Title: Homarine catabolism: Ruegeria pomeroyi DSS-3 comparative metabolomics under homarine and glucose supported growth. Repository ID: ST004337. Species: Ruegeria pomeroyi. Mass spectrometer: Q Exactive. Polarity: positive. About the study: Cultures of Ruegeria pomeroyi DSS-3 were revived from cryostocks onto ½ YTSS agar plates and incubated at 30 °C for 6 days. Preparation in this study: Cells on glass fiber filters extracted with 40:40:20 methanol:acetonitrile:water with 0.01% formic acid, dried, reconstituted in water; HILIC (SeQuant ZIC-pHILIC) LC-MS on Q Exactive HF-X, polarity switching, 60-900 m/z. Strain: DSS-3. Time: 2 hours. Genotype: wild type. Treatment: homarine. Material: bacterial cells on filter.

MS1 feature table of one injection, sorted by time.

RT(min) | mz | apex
14.75 | 106.053 | 1.9e4
14.75 | 243.207 | 1.6e4
14.77 | 222.911 | 3.7e4
14.77 | 298.947 | 2.6e4
14.77 | 281.983 | 2.1e4
14.77 | 303.912 | 2.1e4
14.80 | 240.957 | 4.7e4
14.80 | 63.064 | 2.3e4
14.82 | 204.913 | 2.0e4
14.82 | 114.055 | 1.7e4
14.88 | 143.048 | 4.2e4
14.90 | 226.976 | 2.7e4
14.90 | 140.037 | 1.7e4
14.93 | 218.984 | 4.0e4
15.13 | 184.057 | 1.7e4
15.17 | 75.056 | 1.3e5
15.17 | 234.077 | 4.8e4
15.17 | 126.103 | 1.8e4
15.19 | 95.050 | 3.4e4
15.19 | 92.071 | 1.8e4
15.25 | 87.092 | 4.8e4
15.25 | 156.991 | 1.6e4
15.27 | 108.058 | 2.1e4
15.29 | 101.071 | 1.4e5
15.30 | 201.102 | 6.7e4
15.30 | 130.967 | 1.7e4
15.34 | 166.139 | 3.4e4
15.35 | 142.948 | 5.9e4
15.35 | 217.950 | 3.3e4
15.37 | 94.046 | 1.5e5
15.37 | 166.136 | 1.1e5
15.40 | 220.925 | 4.1e4
15.41 | 260.010 | 2.3e4
15.41 | 239.932 | 1.8e4
15.43 | 149.103 | 1.8e4
15.46 | 260.997 | 1.6e4
15.48 | 164.126 | 8.1e4
15.48 | 205.004 | 1.8e4
15.49 | 134.094 | 2.4e4
15.51 | 151.097 | 1.8e4
